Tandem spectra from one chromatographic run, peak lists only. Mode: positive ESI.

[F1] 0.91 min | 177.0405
(77.037, 999) / (91.055, 590) /
(103.055, 505) / (93.068, 423) /
(105.071, 354) / (121.063, 319) /
(79.053, 311) / (134.098, 270) /
(131.053, 255) / (149.058, 228) /
(95.046, 123) / (71.011, 102) /
(94.074, 102) / (95.086, 96) /
(78.043, 94) / (81.067, 87) /
(122.074, 86) / (135.099, 84)

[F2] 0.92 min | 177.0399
(77.039, 999) / (91.055, 677) /
(103.055, 504) / (93.071, 497) /
(105.071, 404) / (79.054, 363) /
(121.066, 267) / (149.059, 236) /
(134.098, 197) / (131.049, 185) /
(105.041, 163) / (92.058, 155) /
(81.033, 135) / (159.039, 118) /
(119.067, 103) / (133.067, 94) /
(104.064, 91) / (81.070, 88)

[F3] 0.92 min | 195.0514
(121.064, 999) / (91.054, 460) /
(77.038, 417) / (93.069, 384) /
(149.060, 218) / (103.054, 189) /
(79.054, 122) / (81.070, 110) /
(122.067, 89) / (81.033, 84) /
(95.051, 61) / (105.069, 61) /
(92.058, 58) / (105.043, 55) /
(78.043, 49) / (159.039, 46) /
(107.046, 44) / (150.059, 42)

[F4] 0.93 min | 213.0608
(121.065, 999) / (149.060, 413) /
(77.037, 237) / (93.070, 203) /
(91.054, 192) / (81.070, 184) /
(103.053, 146) / (105.069, 115) /
(105.044, 83) / (131.050, 72) /
(81.031, 69) / (150.057, 68) /
(109.064, 61) / (133.065, 59) /
(159.065, 58) / (87.057, 49) /
(92.059, 44) / (122.075, 44)

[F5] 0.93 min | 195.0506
(121.065, 999) / (77.038, 428) /
(91.054, 375) / (93.070, 367) /
(103.055, 238) / (149.061, 137) /
(79.053, 123) / (81.069, 91) /
(105.068, 86) / (81.033, 65) /
(122.069, 62) / (131.049, 53) /
(78.043, 50) / (92.057, 47) /
(105.045, 45)

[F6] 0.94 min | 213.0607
(121.065, 999) / (93.069, 274) /
(149.062, 256) / (91.056, 246) /
(77.039, 192) / (131.048, 143) /
(81.068, 124) / (79.051, 107) /
(105.069, 106) / (103.055, 89) /
(111.045, 81) / (81.032, 77) /
(109.065, 75) / (122.068, 63) /
(159.044, 57) / (92.056, 55) /
(119.050, 48) / (107.055, 45)

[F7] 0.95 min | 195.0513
(121.065, 999) / (91.055, 513) /
(77.038, 387) / (93.070, 380) /
(149.060, 258) / (103.055, 245) /
(81.070, 138) / (122.068, 118) /
(79.055, 110) / (81.033, 90) /
(95.049, 56) / (105.043, 54) /
(105.068, 51) / (131.049, 49) /
(65.036, 48) / (92.058, 40)

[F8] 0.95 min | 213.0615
(121.066, 999) / (93.070, 285) /
(91.054, 265) / (149.059, 254) /
(81.070, 231) / (77.039, 175) /
(103.055, 141) / (111.046, 127) /
(79.053, 110) / (105.070, 88) /
(81.033, 69) / (133.063, 62) /
(107.050, 58) / (78.046, 53) /
(131.049, 49) / (179.053, 48) /
(159.046, 46) / (109.064, 45)

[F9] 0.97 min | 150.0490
(77.039, 999) / (91.055, 748) /
(121.064, 296) / (93.070, 195) /
(78.043, 139) / (95.047, 134) /
(103.054, 120) / (81.070, 102) /
(105.041, 93) / (81.032, 89) /
(104.054, 75) / (92.057, 64) /
(79.053, 60) / (65.038, 55) /
(122.064, 41)

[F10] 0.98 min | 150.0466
(77.038, 999) / (91.055, 826) /
(121.066, 191) / (78.044, 165) /
(95.048, 148) / (103.052, 147) /
(105.043, 143) / (93.070, 137) /
(81.034, 134) / (92.057, 123) /
(65.040, 121) / (81.069, 103) /
(79.056, 72) / (104.055, 51)

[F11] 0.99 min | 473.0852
(195.066, 999) / (149.060, 754) /
(177.055, 595) / (167.070, 294) /
(213.076, 194) / (98.984, 170) /
(150.061, 166) / (179.070, 133) /
(196.071, 125) / (121.065, 99) /
(178.058, 79) / (197.081, 72) /
(215.083, 71) / (145.049, 60) /
(197.116, 50) / (163.089, 49) /
(213.137, 49) / (214.081, 48)

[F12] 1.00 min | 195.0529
(121.065, 999) / (91.055, 494) /
(77.038, 403) / (93.069, 342) /
(149.061, 238) / (103.054, 217) /
(79.054, 137) / (81.034, 98) /
(81.070, 70) / (105.072, 47)

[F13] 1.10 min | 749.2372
(195.065, 999) / (213.076, 886) /
(196.067, 139) / (177.054, 94) /
(149.059, 84) / (357.118, 61) /
(167.071, 57) / (214.082, 53)

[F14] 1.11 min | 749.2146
(195.065, 999) / (213.075, 772) /
(214.079, 132) / (196.067, 104) /
(177.056, 89) / (149.059, 70) /
(167.071, 57) / (357.116, 57) /
(339.105, 40)

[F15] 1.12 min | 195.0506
(121.064, 999) / (91.054, 500) /
(93.069, 363) / (77.038, 362) /
(103.055, 199) / (149.059, 183) /
(81.068, 160) / (79.053, 117) /
(122.069, 92) / (92.060, 77) /
(78.043, 64) / (81.034, 62) /
(105.043, 52) / (131.048, 43) /
(105.073, 41)

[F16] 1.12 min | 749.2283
(195.066, 999) / (213.076, 791) /
(177.054, 131) / (196.067, 117) /
(214.080, 98) / (167.069, 87) /
(149.058, 75)

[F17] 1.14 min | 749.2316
(195.066, 999) / (213.076, 873) /
(196.067, 112) / (177.054, 101) /
(214.079, 93) / (149.060, 68) /
(167.073, 56)

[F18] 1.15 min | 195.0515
(121.065, 999) / (77.038, 428) /
(91.055, 372) / (93.070, 350) /
(149.060, 185) / (103.056, 177) /
(81.067, 91) / (131.048, 66) /
(79.053, 62) / (105.043, 62) /
(92.056, 54) / (81.032, 54) /
(122.070, 47) / (95.047, 44)

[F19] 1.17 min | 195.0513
(121.065, 999) / (91.054, 457) /
(77.038, 390) / (93.070, 345) /
(149.059, 183) / (103.055, 173) /
(79.055, 76) / (81.033, 71) /
(105.068, 70) / (81.069, 63) /
(107.048, 57) / (122.070, 56) /
(105.044, 49) / (94.073, 46) /
(150.064, 43)

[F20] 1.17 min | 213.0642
(121.066, 999) / (93.071, 513) /
(149.061, 444) / (91.054, 344) /
(77.037, 192) / (105.071, 115) /
(71.016, 106) / (103.056, 104) /
(131.054, 99) / (79.056, 94) /
(150.061, 79) / (122.064, 75) /
(105.046, 70) / (95.050, 69) /
(81.029, 64) / (111.064, 59)

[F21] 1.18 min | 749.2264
(195.066, 999) / (213.076, 868) /
(177.056, 115) / (196.069, 112) /
(214.078, 102) / (149.060, 83) /
(167.069, 69)

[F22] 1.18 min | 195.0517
(121.064, 999) / (93.070, 401) /
(77.039, 399) / (91.054, 385) /
(103.054, 217) / (149.060, 173) /
(122.067, 92) / (81.071, 87) /
(79.054, 81) / (81.034, 71) /
(131.050, 60) / (78.041, 41) /
(159.043, 40)

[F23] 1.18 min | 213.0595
(121.065, 999) / (149.058, 351) /
(91.056, 320) / (93.071, 276) /
(77.038, 172) / (103.056, 169) /
(81.067, 134) / (81.034, 107) /
(122.068, 75) / (177.057, 74) /
(104.054, 58) / (107.055, 48) /
(119.044, 46)

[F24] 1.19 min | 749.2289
(195.065, 999) / (213.076, 784) /
(196.068, 107) / (177.055, 98) /
(149.059, 87) / (214.079, 85) /
(167.070, 51)

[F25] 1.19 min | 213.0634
(121.064, 999) / (93.069, 289) /
(149.059, 227) / (91.055, 188) /
(77.038, 129) / (105.070, 111) /
(122.067, 103) / (103.054, 100) /
(78.043, 71) / (79.051, 55) /
(133.062, 53) / (81.071, 45) /
(150.067, 44) / (125.053, 44) /
(107.051, 40)

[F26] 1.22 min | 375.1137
(149.059, 999) / (177.054, 479) /
(195.063, 268) / (121.063, 260) /
(167.070, 166) / (150.060, 89) /
(81.070, 49) / (178.071, 48) /
(196.065, 47) / (213.075, 46) /
(93.069, 45)

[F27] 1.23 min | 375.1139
(149.058, 999) / (177.054, 521) /
(195.065, 372) / (121.066, 205) /
(178.060, 128) / (150.062, 101) /
(167.079, 89) / (107.049, 72) /
(105.077, 61) / (151.073, 50) /
(196.069, 47) / (243.108, 45) /
(209.063, 43)

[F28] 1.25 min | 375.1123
(149.060, 999) / (177.055, 541) /
(195.067, 421) / (121.064, 269) /
(167.071, 179) / (150.064, 108) /
(178.053, 98) / (196.074, 87) /
(213.076, 84) / (85.028, 77) /
(197.092, 64) / (122.071, 54) /
(221.034, 52) / (77.037, 43) /
(220.057, 43)

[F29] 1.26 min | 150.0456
(77.038, 999) / (91.055, 791) /
(121.066, 258) / (78.042, 174) /
(93.069, 121) / (103.056, 114) /
(79.056, 92) / (95.049, 89) /
(81.033, 87) / (105.045, 85) /
(92.056, 81) / (65.038, 70) /
(81.069, 43)

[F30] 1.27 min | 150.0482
(77.038, 999) / (91.054, 652) /
(121.066, 248) / (93.071, 223) /
(103.054, 197) / (78.043, 171) /
(95.051, 117) / (81.033, 117) /
(79.055, 113) / (105.045, 99) /
(65.036, 73) / (92.061, 71) /
(106.041, 51) / (121.115, 46)

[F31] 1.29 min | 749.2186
(195.065, 999) / (213.076, 811) /
(196.069, 106) / (177.053, 93) /
(149.059, 84) / (214.079, 79) /
(167.069, 68) / (357.118, 40)

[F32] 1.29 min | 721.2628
(167.106, 999) / (185.116, 356) /
(195.070, 157) / (347.184, 104) /
(186.120, 96) / (85.025, 80) /
(163.059, 69) / (168.108, 65) /
(325.131, 58) / (213.073, 57) /
(149.093, 51) / (196.073, 50)

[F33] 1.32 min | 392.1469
(177.055, 999) / (149.058, 900) /
(195.065, 839) / (121.065, 259) /
(179.070, 183) / (150.064, 127) /
(167.068, 125) / (196.065, 92) /
(213.076, 78) / (159.047, 76) /
(178.066, 76) / (293.023, 59) /
(85.029, 51) / (376.293, 45)

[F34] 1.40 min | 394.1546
(179.070, 999) / (149.062, 312) /
(215.093, 312) / (177.056, 270) /
(195.064, 211) / (135.083, 187) /
(180.074, 157) / (197.081, 141) /
(151.077, 108) / (161.062, 108) /
(167.070, 90) / (198.086, 88) /
(137.069, 87) / (133.062, 81) /
(109.060, 80) / (121.063, 78) /
(126.054, 71) / (85.026, 63)

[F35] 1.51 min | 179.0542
(105.069, 999) / (79.054, 599) /
(161.059, 496) / (103.052, 351) /
(81.070, 317) / (133.065, 300) /
(77.037, 268) / (146.035, 198) /
(91.052, 166) / (135.076, 131) /
(118.043, 129) / (106.070, 113) /
(65.038, 82) / (81.034, 80) /
(109.043, 74) / (120.062, 74) /
(119.055, 69) / (92.031, 65)

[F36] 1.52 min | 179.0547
(105.070, 999) / (79.054, 591) /
(133.064, 356) / (103.055, 279) /
(161.060, 275) / (81.069, 188) /
(91.054, 152) / (118.042, 142) /
(115.058, 124) / (77.038, 119) /
(78.040, 93) / (119.047, 86) /
(125.025, 83) / (89.039, 80) /
(135.080, 80) / (146.032, 77) /
(82.072, 70) / (163.040, 70)

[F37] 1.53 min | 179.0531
(105.069, 999) / (79.053, 836) /
(77.037, 360) / (161.058, 330) /
(133.065, 282) / (81.071, 267) /
(103.055, 240) / (118.041, 240) /
(91.053, 219) / (115.055, 144) /
(135.078, 128) / (119.050, 114) /
(106.074, 113) / (163.035, 112) /
(107.046, 90) / (125.023, 89) /
(138.034, 86) / (81.035, 80)

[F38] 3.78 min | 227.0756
(121.064, 999) / (149.059, 370) /
(91.054, 230) / (93.070, 185) /
(103.054, 135) / (122.067, 109) /
(131.050, 108) / (77.039, 104) /
(81.071, 79) / (107.054, 68) /
(79.059, 62) / (150.083, 58) /
(147.076, 53) / (81.032, 51) /
(105.070, 47) / (67.073, 46) /
(107.084, 46) / (177.054, 45)

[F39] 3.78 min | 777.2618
(227.094, 999) / (209.081, 719) /
(228.093, 151) / (181.085, 134) /
(210.089, 116) / (149.060, 99) /
(325.126, 78) / (191.067, 74) /
(277.138, 71) / (177.059, 64) /
(163.049, 62) / (191.098, 59) /
(210.124, 57) / (149.097, 55) /
(351.263, 55)

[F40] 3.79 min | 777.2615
(227.094, 999) / (209.082, 801) /
(228.090, 159) / (181.090, 81) /
(191.072, 70) / (177.060, 57) /
(210.089, 51) / (227.177, 44) /
(181.202, 40)

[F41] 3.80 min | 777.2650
(227.090, 999) / (209.081, 732) /
(228.094, 169) / (210.082, 79) /
(177.057, 65) / (191.070, 50)

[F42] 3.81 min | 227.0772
(121.065, 999) / (93.070, 350) /
(149.062, 325) / (91.055, 217) /
(77.038, 184) / (81.073, 122) /
(103.054, 111) / (107.046, 99) /
(122.071, 86) / (119.052, 60) /
(79.052, 59) / (131.045, 57) /
(159.044, 47) / (163.077, 47) /
(131.088, 42) / (81.031, 41)

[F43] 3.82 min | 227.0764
(121.065, 999) / (149.060, 316) /
(93.069, 291) / (91.053, 227) /
(77.038, 199) / (131.045, 148) /
(103.054, 141) / (81.072, 110) /
(149.101, 62) / (94.074, 61) /
(122.064, 55) / (131.084, 53) /
(177.051, 49) / (145.935, 48) /
(105.072, 46) / (159.037, 46)

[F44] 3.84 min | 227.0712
(121.065, 999) / (149.060, 451) /
(93.070, 357) / (91.054, 333) /
(77.036, 201) / (103.054, 177) /
(81.072, 146) / (81.032, 142) /
(122.067, 116) / (131.052, 94) /
(150.064, 83) / (107.052, 75) /
(79.055, 65) / (105.094, 63) /
(159.038, 60) / (191.067, 57) /
(97.067, 47) / (105.042, 47)

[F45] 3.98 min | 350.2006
(109.102, 999) / (153.125, 692) /
(85.028, 217) / (95.084, 161) /
(145.048, 135) / (110.105, 110) /
(133.103, 97) / (134.100, 83) /
(67.052, 73) / (111.115, 70) /
(149.094, 70) / (96.050, 65) /
(135.120, 65) / (154.129, 62) /
(151.109, 58) / (180.086, 57) /
(136.115, 56) / (169.118, 55)

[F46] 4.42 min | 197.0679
(81.069, 999) / (133.062, 260) /
(105.069, 224) / (109.064, 164) /
(79.053, 138) / (93.069, 125) /
(95.085, 103) / (77.036, 78) /
(103.057, 77) / (193.083, 71) /
(82.075, 67) / (123.073, 65) /
(91.054, 59) / (154.072, 54) /
(67.055, 53) / (104.071, 52)

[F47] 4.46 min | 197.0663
(81.069, 999) / (105.069, 423) /
(133.064, 398) / (79.055, 197) /
(109.064, 154) / (103.055, 125) /
(77.038, 98) / (95.085, 79) /
(133.095, 70) / (119.060, 58) /
(82.072, 52) / (67.053, 50) /
(161.055, 48) / (149.056, 47) /
(151.090, 45) / (91.055, 44) /
(93.073, 43)

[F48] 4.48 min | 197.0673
(81.069, 999) / (105.069, 289) /
(133.064, 212) / (79.055, 195) /
(93.071, 106) / (77.037, 95) /
(109.062, 91) / (103.051, 69) /
(80.062, 68) / (161.051, 48) /
(71.012, 46) / (107.057, 46) /
(118.054, 45) / (95.046, 43)

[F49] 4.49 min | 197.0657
(81.070, 999) / (105.070, 358) /
(79.054, 274) / (133.066, 123) /
(93.070, 105) / (91.055, 95) /
(103.055, 90) / (109.063, 88) /
(115.054, 73) / (95.082, 67) /
(82.072, 62) / (67.052, 46) /
(77.037, 45) / (95.052, 42)

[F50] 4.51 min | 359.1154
(151.075, 999) / (197.079, 609) /
(161.058, 574) / (179.070, 519) /
(133.064, 425) / (81.069, 388) /
(152.078, 180) / (109.064, 141) /
(162.062, 128) / (198.081, 94) /
(169.089, 76) / (180.073, 76) /
(134.065, 64) / (71.015, 53) /
(200.106, 52) / (135.074, 51) /
(124.086, 49) / (107.083, 47)

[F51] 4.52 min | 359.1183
(151.074, 999) / (161.060, 484) /
(197.081, 449) / (133.063, 352) /
(179.071, 335) / (109.064, 171) /
(81.071, 164) / (152.079, 155) /
(180.074, 84) / (135.076, 82) /
(198.086, 61) / (134.068, 60) /
(111.045, 52)

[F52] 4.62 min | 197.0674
(81.071, 999) / (105.068, 643) /
(133.064, 372) / (79.051, 242) /
(93.070, 184) / (103.052, 131) /
(109.068, 85) / (91.055, 72) /
(161.058, 63) / (77.041, 60) /
(106.069, 59) / (95.091, 55) /
(135.090, 54) / (80.056, 52) /
(121.062, 47) / (67.055, 43) /
(115.080, 43) / (121.036, 43)

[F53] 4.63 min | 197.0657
(81.070, 999) / (105.071, 569) /
(133.064, 368) / (79.053, 246) /
(103.051, 182) / (161.057, 114) /
(91.054, 107) / (145.048, 68) /
(77.044, 60) / (109.064, 55) /
(78.038, 54) / (93.071, 53) /
(135.078, 48) / (143.057, 46) /
(81.037, 45) / (95.088, 45)

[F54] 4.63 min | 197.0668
(81.067, 999) / (105.071, 580) /
(133.064, 537) / (79.056, 205) /
(103.055, 166) / (91.053, 115) /
(161.060, 115) / (93.067, 81) /
(77.036, 80) / (95.052, 78) /
(151.081, 74) / (135.083, 72) /
(82.076, 70) / (71.010, 54) /
(118.041, 52) / (95.092, 50)

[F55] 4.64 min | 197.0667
(81.070, 999) / (105.070, 738) /
(133.066, 623) / (79.054, 536) /
(95.086, 191) / (93.068, 153) /
(131.052, 111) / (77.035, 97) /
(91.053, 83) / (136.079, 73) /
(151.074, 73) / (103.057, 67) /
(161.061, 65) / (179.051, 63) /
(161.100, 57) / (80.056, 55) /
(143.071, 53)

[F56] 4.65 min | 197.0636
(81.069, 999) / (105.069, 909) /
(133.062, 526) / (79.054, 249) /
(93.068, 153) / (103.055, 143) /
(77.039, 128) / (82.072, 106) /
(95.089, 99) / (161.064, 85) /
(91.055, 73) / (109.060, 62) /
(95.049, 49) / (117.064, 49) /
(124.086, 49)

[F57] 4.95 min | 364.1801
(121.100, 999) / (167.106, 273) /
(93.070, 261) / (139.112, 181) /
(123.119, 159) / (149.090, 115) /
(85.042, 98) / (81.068, 87) /
(122.099, 85) / (165.090, 80) /
(151.117, 77) / (70.036, 73) /
(111.091, 72) / (97.069, 70) /
(109.098, 65) / (110.105, 54) /
(125.056, 54)

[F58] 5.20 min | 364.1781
(121.101, 999) / (93.070, 513) /
(123.118, 263) / (139.114, 245) /
(167.112, 245) / (145.046, 132) /
(149.093, 122) / (75.041, 108) /
(81.070, 106) / (149.116, 105) /
(125.065, 101) / (85.030, 93) /
(95.089, 92) / (97.030, 78) /
(168.111, 66) / (163.053, 62) /
(111.078, 61) / (169.128, 59)

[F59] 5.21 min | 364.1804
(121.100, 999) / (93.069, 457) /
(167.106, 432) / (139.113, 261) /
(81.069, 185) / (123.116, 161) /
(149.093, 146) / (127.038, 109) /
(122.106, 100) / (125.056, 93) /
(140.115, 93) / (91.062, 70) /
(94.072, 70) / (145.053, 67) /
(153.086, 66) / (107.084, 65) /
(75.046, 62) / (85.028, 61)

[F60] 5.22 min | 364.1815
(121.101, 999) / (167.107, 332) /
(93.070, 286) / (123.118, 137) /
(149.097, 121) / (85.031, 105) /
(139.113, 103) / (122.105, 102) /
(81.070, 95) / (95.085, 86) /
(111.077, 82) / (94.076, 59) /
(125.058, 59) / (145.051, 51) /
(127.039, 47) / (168.111, 47) /
(75.043, 44) / (79.055, 43)

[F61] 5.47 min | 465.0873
(303.050, 999) / (304.055, 178) /
(91.040, 131) / (73.027, 78) /
(85.030, 61)

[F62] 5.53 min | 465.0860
(303.051, 999) / (304.054, 167) /
(91.040, 144) / (85.028, 79) /
(97.028, 46)

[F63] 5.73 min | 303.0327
(229.051, 999) / (285.068, 526) /
(257.053, 506) / (119.103, 479) /
(301.068, 412) / (137.031, 405) /
(273.066, 398) / (274.124, 378) /
(183.030, 351)

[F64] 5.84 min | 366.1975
(169.122, 999) / (123.119, 326) /
(81.070, 124) / (170.127, 112) /
(95.085, 67) / (151.113, 67) /
(124.118, 61) / (187.149, 46) /
(95.050, 41) / (145.044, 41)

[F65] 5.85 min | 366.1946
(169.122, 999) / (123.117, 457) /
(170.124, 165) / (151.115, 141) /
(141.127, 111) / (81.071, 78) /
(85.026, 77) / (67.052, 71) /
(187.129, 66) / (124.119, 62) /
(97.103, 57) / (93.067, 43) /
(175.082, 42)

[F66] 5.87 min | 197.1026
(133.100, 999) / (105.070, 718) /
(107.085, 580) / (91.053, 502) /
(179.104, 287) / (93.071, 211) /
(161.096, 196) / (81.071, 133) /
(79.051, 116) / (119.082, 95) /
(135.120, 95) / (67.051, 93) /
(134.112, 87) / (77.038, 78) /
(109.101, 76) / (135.081, 73) /
(119.061, 67) / (106.073, 61)

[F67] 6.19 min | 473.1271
(163.039, 999) / (149.058, 220) /
(164.041, 169) / (307.084, 112) /
(311.093, 82) / (325.108, 77) /
(150.064, 72) / (85.027, 61) /
(123.044, 56) / (117.036, 52) /
(131.057, 45) / (243.074, 45) /
(326.093, 43)

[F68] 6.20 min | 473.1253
(163.038, 999) / (149.057, 178) /
(164.043, 109) / (283.092, 73) /
(307.083, 66) / (311.096, 57) /
(325.097, 50)

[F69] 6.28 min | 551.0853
(303.051, 999) / (304.051, 189) /
(109.027, 153) / (127.039, 147) /
(159.026, 132) / (145.054, 77) /
(85.026, 63) / (73.031, 62) /
(105.024, 52) / (231.055, 52) /
(177.062, 46) / (232.080, 46) /
(163.038, 43) / (291.973, 43)

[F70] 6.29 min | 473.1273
(163.040, 999) / (149.058, 151) /
(164.041, 104) / (307.078, 97) /
(131.048, 72) / (311.095, 70) /
(123.044, 44) / (283.102, 43)

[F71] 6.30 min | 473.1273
(163.039, 999) / (149.060, 116) /
(164.043, 101) / (307.084, 95) /
(123.044, 56) / (311.091, 49) /
(131.049, 46) / (181.045, 40)

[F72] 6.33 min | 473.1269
(163.039, 999) / (149.060, 130) /
(164.043, 101) / (307.085, 76) /
(283.095, 67) / (131.050, 51) /
(123.045, 44) / (311.094, 41)

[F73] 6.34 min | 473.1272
(163.039, 999) / (149.060, 136) /
(164.043, 104) / (307.079, 76) /
(123.044, 59) / (283.096, 58) /
(311.089, 43)

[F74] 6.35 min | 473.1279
(163.039, 999) / (149.061, 144) /
(164.043, 106) / (307.082, 80) /
(311.095, 41)

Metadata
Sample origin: Eremophila prolata
Instrument: micrOTOF-Q II
Study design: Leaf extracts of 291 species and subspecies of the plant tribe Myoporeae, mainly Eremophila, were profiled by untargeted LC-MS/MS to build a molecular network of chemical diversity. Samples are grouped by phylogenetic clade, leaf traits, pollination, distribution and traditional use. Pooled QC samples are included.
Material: leaf extract
Setting: eremean
Phylogenetic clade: h11
Project: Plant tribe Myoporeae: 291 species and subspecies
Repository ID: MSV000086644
